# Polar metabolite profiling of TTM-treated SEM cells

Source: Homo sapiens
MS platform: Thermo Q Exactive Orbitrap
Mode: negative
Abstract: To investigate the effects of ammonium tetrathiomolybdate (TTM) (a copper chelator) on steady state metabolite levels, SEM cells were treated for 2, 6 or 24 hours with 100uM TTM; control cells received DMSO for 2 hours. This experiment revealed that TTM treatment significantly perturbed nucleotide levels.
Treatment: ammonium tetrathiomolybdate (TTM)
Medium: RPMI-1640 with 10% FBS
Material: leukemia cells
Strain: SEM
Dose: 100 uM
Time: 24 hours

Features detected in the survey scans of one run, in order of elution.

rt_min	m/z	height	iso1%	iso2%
7.60	232.063	9.2e5	-	-
7.60	186.040	8.7e5	-	-
7.60	230.066	8.7e5	-	-
7.60	197.009	8.4e5	-	-
7.60	286.970	7.9e5	-	-
7.60	375.073	7.0e5	-	-
7.60	98.025	5.9e5	-	-
7.60	130.019	5.6e5	-	-
7.60	393.067	4.6e5	-	-
7.60	227.067	4.4e5	-	-
7.60	286.056	4.4e5	-	-
7.60	93.034	4.3e5	-	-
7.60	460.899	3.7e5	-	-
7.60	251.077	3.6e5	-	-
7.60	124.040	3.1e5	-	-
7.60	417.066	3.0e5	-	-
7.60	397.098	2.9e5	-	-
7.60	350.090	2.8e5	-	-
7.62	217.035	3.2e6	-	-
7.62	234.061	2.3e6	-	-
7.62	131.018	2.1e6	-	-
7.62	359.061	1.8e6	20	-
7.62	272.088	1.4e6	-	-
7.62	189.051	1.1e6	-	-
7.62	260.057	1.0e6	-	-
7.62	204.051	8.1e5	-	-
7.62	406.079	7.5e5	-	-
7.62	391.068	7.1e5	-	-
7.62	406.067	6.3e5	-	-
7.62	390.084	6.0e5	-	-
7.62	123.009	4.6e5	-	-
7.62	278.998	4.3e5	-	-
7.62	263.077	4.3e5	-	-
7.62	124.988	4.2e5	-	-
7.62	172.957	3.7e5	-	-
7.62	200.028	3.4e5	-	-
7.62	398.966	2.4e5	-	-
7.63	323.061	2.4e6	15	-
7.63	289.056	1.6e6	-	-
7.63	262.056	1.6e6	-	-
